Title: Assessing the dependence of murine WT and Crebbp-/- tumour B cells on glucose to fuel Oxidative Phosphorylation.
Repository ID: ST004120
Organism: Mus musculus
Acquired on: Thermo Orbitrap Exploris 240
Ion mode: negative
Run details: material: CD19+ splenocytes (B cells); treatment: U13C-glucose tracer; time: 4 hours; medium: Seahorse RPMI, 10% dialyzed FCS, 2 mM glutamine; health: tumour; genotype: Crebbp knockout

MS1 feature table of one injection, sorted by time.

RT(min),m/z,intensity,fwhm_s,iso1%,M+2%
10.26,114.934,1.3e5,5,-,-
10.26,428.838,8.5e4,4,-,-
10.26,154.947,4.5e4,5,-,-
10.26,316.889,4.4e4,7,-,-
10.29,252.924,2.6e5,28,-,-
10.29,234.914,1.9e5,27,-,-
10.29,200.986,9.0e4,62,-,-
10.29,443.981,4.1e4,87,-,-
10.31,169.985,2.2e5,7,-,-
10.31,138.971,2.1e5,8,-,-
10.31,238.910,1.2e5,137,-,-
10.31,247.962,9.0e4,5,-,-
10.31,244.952,5.6e4,5,-,-
10.31,261.073,4.9e4,8,-,-
10.32,166.975,1.5e5,7,-,-
10.32,313.004,1.0e5,58,-,-
10.32,247.057,6.5e4,9,-,-
10.32,118.999,4.1e4,66,-,-
10.34,267.953,2.0e5,7,-,-
10.34,264.942,1.7e5,6,-,-
10.34,176.926,8.3e4,6,-,-
10.34,330.892,5.8e4,34,-,-
10.35,252.915,2.2e5,16,-,-
10.35,272.914,1.5e5,10,-,-
10.35,236.893,6.7e4,10,-,-
10.35,350.892,5.9e4,26,-,-
10.35,525.983,5.3e4,9,-,-
10.35,97.960,4.6e4,9,-,-
10.37,254.904,3.5e5,9,-,-
10.37,216.919,2.9e5,7,-,-
10.37,270.925,2.9e5,20,-,-
10.37,98.956,2.9e5,9,-,-
10.37,216.909,2.3e5,7,-,-
10.37,196.923,2.2e5,6,-,-
10.37,314.896,1.5e5,10,-,-
10.37,336.878,9.7e4,12,-,-
10.37,428.006,6.8e4,12,-,-
10.37,406.025,6.6e4,9,-,-
10.37,288.987,5.2e4,11,-,-
10.37,254.866,4.6e4,11,-,-
